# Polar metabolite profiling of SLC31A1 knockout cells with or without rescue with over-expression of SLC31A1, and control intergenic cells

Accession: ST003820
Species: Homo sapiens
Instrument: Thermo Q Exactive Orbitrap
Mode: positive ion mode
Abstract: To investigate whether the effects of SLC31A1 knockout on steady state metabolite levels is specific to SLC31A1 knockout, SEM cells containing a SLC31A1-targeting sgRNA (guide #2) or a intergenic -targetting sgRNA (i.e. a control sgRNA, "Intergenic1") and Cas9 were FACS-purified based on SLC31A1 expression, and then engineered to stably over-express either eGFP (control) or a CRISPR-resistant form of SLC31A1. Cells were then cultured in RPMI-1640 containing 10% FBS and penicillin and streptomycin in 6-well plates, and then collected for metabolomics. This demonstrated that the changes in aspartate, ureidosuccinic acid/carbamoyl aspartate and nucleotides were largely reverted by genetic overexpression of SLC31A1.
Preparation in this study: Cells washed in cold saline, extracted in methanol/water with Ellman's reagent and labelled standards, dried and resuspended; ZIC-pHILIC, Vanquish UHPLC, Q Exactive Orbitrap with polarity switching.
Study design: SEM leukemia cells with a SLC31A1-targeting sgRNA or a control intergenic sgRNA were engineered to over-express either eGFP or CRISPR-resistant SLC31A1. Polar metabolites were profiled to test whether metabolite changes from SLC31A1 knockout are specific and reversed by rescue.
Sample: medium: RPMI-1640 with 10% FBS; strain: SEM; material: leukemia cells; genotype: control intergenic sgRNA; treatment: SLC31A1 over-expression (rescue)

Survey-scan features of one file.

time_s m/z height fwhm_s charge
89 466.210 6.2e5 85 -
89 104.074 4.9e5 16 -
89 239.156 4.8e5 42 -
89 301.176 4.7e5 32 -
89 344.150 4.5e5 6 -
89 231.134 4.3e5 6 -
89 212.074 4.1e5 8 -
89 154.098 4.0e5 10 -
91 212.112 7.9e5 33 -
91 444.217 7.8e5 86 -
91 212.013 7.7e5 77 -
91 422.218 7.4e5 83 -
91 171.053 5.3e5 74 -
91 112.112 4.7e5 14 -
91 152.071 4.5e5 25 -
91 272.165 4.3e5 11 -
93 212.087 2.0e6 17 -
93 171.107 1.2e6 21 -
93 239.152 1.1e6 88 -
93 255.149 9.8e5 86 -
93 136.062 4.6e5 11 -
93 190.116 4.4e5 24 -
94 238.155 2.2e6 115 -
94 191.164 1.1e6 8 -
94 335.158 1.0e6 85 -
94 112.076 8.6e5 83 -
94 230.118 8.3e5 50 -
94 424.187 7.6e5 74 -
94 447.213 6.3e5 19 -
94 290.160 5.3e5 84 -
94 212.139 5.1e5 10 -
96 260.128 3.2e6 113 -
96 170.129 1.5e6 121 -
96 406.204 9.8e5 92 -
96 363.192 8.7e5 97 -
96 330.202 8.3e5 86 -
96 272.149 7.7e5 29 -
97 838.561 2.9e6 14 1
97 410.248 2.5e6 88 -
97 505.222 2.0e6 101 -
97 456.271 1.6e6 93 -
97 902.576 1.6e6 10 -
97 422.185 1.5e6 104 -
97 887.565 1.4e6 11 -
97 490.292 1.2e6 17 -
97 294.134 1.1e6 110 -
97 500.277 1.0e6 76 -
97 568.433 9.4e5 10 -
97 433.234 9.0e5 91 -
97 812.544 8.1e5 10 -
97 414.239 7.9e5 33 -
97 240.123 7.8e5 91 -
97 342.218 7.2e5 21 -
97 576.329 7.0e5 24 -
97 314.160 6.4e5 83 -
99 836.547 3.3e6 13 1
99 885.369 3.2e6 10 -
99 627.536 3.0e6 17 -
99 428.255 2.2e6 96 -
99 748.526 2.1e6 22 1
99 788.543 1.8e6 19 -
99 335.197 1.8e6 99 -
99 441.271 1.5e6 27 -
99 762.530 1.2e6 21 -
99 381.218 8.8e5 85 -
99 603.536 8.2e5 10 -
99 605.550 8.1e5 16 -
101 700.573 2.6e6 16 -
101 149.023 2.2e6 100 -
101 87.622 2.2e6 22 -
101 830.570 2.1e6 17 1
101 858.600 2.0e6 17 1
101 767.578 1.7e6 24 -
101 882.603 1.4e6 19 -
101 820.585 1.3e6 19 -
101 87.622 1.2e6 8 -
101 357.215 1.1e6 10 -
101 663.454 1.0e6 13 -
101 628.195 8.9e5 6 -
101 328.202 8.3e5 17 -
101 878.570 8.3e5 11 -
101 422.237 7.9e5 19 -
101 404.207 7.2e5 22 -
101 553.276 6.0e5 21 -
102 792.591 3.7e6 21 1
102 856.585 3.3e6 16 1
102 854.570 3.2e6 14 1
102 798.602 2.4e6 22 1
102 778.574 2.4e6 28 -
102 860.617 2.2e6 19 -
102 880.589 1.8e6 16 1
102 386.229 1.7e6 102 -
102 90.066 1.2e6 17 -
102 824.616 1.2e6 16 -
102 742.575 1.0e6 16 -
102 740.523 1.0e6 17 -
102 87.175 8.6e5 8 -
102 89.841 8.2e5 16 -
102 92.508 5.4e5 6 -
104 794.568 3.5e6 22 1
